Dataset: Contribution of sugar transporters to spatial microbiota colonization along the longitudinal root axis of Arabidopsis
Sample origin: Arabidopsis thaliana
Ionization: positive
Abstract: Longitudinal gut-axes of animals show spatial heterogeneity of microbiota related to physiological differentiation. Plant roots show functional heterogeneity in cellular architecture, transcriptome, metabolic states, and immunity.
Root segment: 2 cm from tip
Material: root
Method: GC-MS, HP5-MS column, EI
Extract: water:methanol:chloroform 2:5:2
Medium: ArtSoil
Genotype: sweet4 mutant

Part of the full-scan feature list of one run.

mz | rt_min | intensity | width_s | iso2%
379.1 | 13.52 | 1.2e3 | 2 | -
117.0 | 13.52 | 1.1e4 | 5 | -
306.1 | 13.52 | 2.5e3 | 2 | -
511.2 | 13.52 | 2.2e3 | 2 | -
331.1 | 13.52 | 1.6e3 | 2 | -
421.2 | 13.52 | 1.6e3 | 2 | -
222.0 | 13.52 | 1.5e3 | 3 | -
512.2 | 13.52 | 1.2e3 | 2 | -
322.1 | 13.52 | 2.5e3 | 2 | -
266.0 | 13.52 | 1.4e3 | 2 | -
256.0 | 13.53 | 2.6e3 | 2 | -
387.1 | 13.53 | 2.2e3 | 1 | -
328.0 | 13.53 | 2.0e3 | 1 | -
316.1 | 13.53 | 2.0e3 | 1 | -
314.0 | 13.53 | 1.6e3 | 2 | -
225.0 | 13.53 | 1.4e3 | 1 | -
285.0 | 13.53 | 1.3e3 | 2 | -
315.1 | 13.53 | 5.3e3 | 1 | -
370.1 | 13.53 | 3.9e3 | 2 | 17
445.2 | 13.53 | 3.6e3 | 1 | 25
241.0 | 13.53 | 1.9e3 | 4 | -
373.1 | 13.53 | 1.7e3 | 1 | 20
89.0 | 13.55 | 3.5e3 | 4 | -
276.1 | 13.55 | 2.2e3 | 2 | -
240.0 | 13.55 | 1.4e3 | 2 | -
154.1 | 13.55 | 6.5e3 | 2 | -
392.1 | 13.55 | 4.0e3 | 2 | -
86.0 | 13.55 | 3.6e3 | 2 | -
98.0 | 13.55 | 3.4e3 | 2 | -
303.1 | 13.55 | 2.9e3 | 2 | -
118.0 | 13.55 | 2.6e3 | 5 | -
200.0 | 13.55 | 2.3e3 | 2 | -
160.0 | 13.55 | 2.1e3 | 2 | -
168.0 | 13.55 | 1.2e3 | 2 | -
260.0 | 13.55 | 1.2e3 | 2 | -
188.1 | 13.56 | 1.1e4 | 2 | -
146.1 | 13.56 | 9.0e3 | 2 | -
228.1 | 13.56 | 9.0e3 | 2 | -
101.0 | 13.56 | 8.9e3 | 4 | -
216.1 | 13.56 | 8.8e3 | 2 | -
